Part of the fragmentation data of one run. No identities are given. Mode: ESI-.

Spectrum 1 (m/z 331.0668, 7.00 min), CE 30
125.0242:22 126.9796:6 153.0188:3 167.0353:4 168.0066:49 298.1814:2 304.2606:2 313.0569:9 331.0665:100

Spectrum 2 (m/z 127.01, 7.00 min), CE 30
71.0494:2 82.9889:100 83.0497:2 98.9838:8 114.9517:4

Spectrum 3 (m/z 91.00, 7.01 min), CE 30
54.3963:97 56.0132:100 60.2163:91 67.5330:86

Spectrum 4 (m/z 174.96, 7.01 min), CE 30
118.9660:11 146.9613:100 147.9650:2 174.9560:9

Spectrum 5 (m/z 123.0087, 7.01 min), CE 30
68.0147:17 76.9694:25 85.9201:16 95.0133:74 123.0087:100

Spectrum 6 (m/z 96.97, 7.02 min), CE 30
78.9585:100 96.9694:20

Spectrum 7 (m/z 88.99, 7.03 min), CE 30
59.0130:8 60.9924:100 71.0136:2 88.9877:66

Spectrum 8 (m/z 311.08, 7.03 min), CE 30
59.0132:3 71.0130:3 89.0237:2 101.0240:3 113.0244:2 146.9613:22 149.0275:11 174.9561:100 175.9596:3 311.0803:11

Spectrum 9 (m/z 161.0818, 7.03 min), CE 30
59.0131:19 71.0132:15 71.0496:12 73.0289:32 81.0342:3 83.0132:3 85.0291:19 89.0240:6 99.0447:44 101.0240:8 104.9863:2 113.0245:7 115.0400:16 117.0557:45 131.0351:12 132.9176:3 132.9807:13 161.0822:100

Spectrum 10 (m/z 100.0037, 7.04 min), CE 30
55.0182:5 57.0338:5 71.0130:6 72.9924:47 78.9584:6 80.9629:5 92.1108:4 100.0037:100

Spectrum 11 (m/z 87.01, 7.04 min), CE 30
59.0130:6 62.9953:3 76.9593:3 87.0082:100

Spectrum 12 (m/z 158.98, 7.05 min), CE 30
102.9884:32 103.9894:4 130.9837:100 131.9847:10 158.9786:3

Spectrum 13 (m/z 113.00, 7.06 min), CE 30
68.9951:100 84.9901:6 112.9990:4

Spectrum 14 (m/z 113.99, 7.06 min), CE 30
68.9950:100 69.9983:3 84.9904:5

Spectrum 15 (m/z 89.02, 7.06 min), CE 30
59.0130:3 60.9924:100

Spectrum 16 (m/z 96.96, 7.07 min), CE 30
78.9585:100 96.9599:31

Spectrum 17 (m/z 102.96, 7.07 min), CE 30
59.0130:100 61.9879:24 74.9614:69 102.9567:27

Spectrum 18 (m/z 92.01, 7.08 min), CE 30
65.0137:100 68.3335:18 87.6577:15

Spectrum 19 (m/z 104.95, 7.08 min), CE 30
51.2770:92 57.1384:100 96.6473:91

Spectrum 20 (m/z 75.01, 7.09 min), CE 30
50.7132:1 58.2896:1 66.3438:1 72.9924:3 75.0082:100

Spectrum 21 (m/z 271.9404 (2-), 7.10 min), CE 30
59.0131:4 78.9585:100 93.2097:5 111.0198:75 114.7980:4 160.7001:4 204.9028:8 230.0423:4 256.8741:9 262.8434:4 273.5639:4 300.8206:7 342.8308:7 351.9120:5 352.8988:21 414.8521:7 464.9234:6 536.3233:4

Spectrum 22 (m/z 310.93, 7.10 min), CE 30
146.9613:22 174.9561:100

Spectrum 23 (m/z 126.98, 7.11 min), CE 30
56.9023:2 64.0818:2 82.9888:100 98.9842:5 114.9516:6 126.9795:11

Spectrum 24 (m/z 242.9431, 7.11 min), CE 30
146.9612:78 174.9560:100

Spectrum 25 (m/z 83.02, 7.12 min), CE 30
68.8717:95 72.8833:100

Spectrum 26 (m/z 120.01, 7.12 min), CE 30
61.9877:100 91.0422:36 102.9117:44

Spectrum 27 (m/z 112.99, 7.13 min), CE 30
68.9951:100 84.9902:5

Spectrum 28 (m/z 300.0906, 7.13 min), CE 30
120.0125:100 136.9327:6 164.9268:92 174.9561:9 186.9384:44 187.9419:16 232.8230:4

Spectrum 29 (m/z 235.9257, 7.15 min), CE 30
103.9200:3 121.0297:13 146.9393:2 167.0322:100 167.8131:2 168.0362:10 206.1324:2

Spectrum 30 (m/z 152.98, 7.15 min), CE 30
64.9983:14 108.9887:100 152.9783:20

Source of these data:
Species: Zea mays
Mass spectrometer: Thermo Q Exactive Orbitrap
Time: 16 days after pollination
Treatment: control temperature (normal day / normal night)
Material: Maize kernel
Method: negative mode
Sample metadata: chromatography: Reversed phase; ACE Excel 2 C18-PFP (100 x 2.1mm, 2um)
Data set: 2014 Biotron Experiment Metabolites
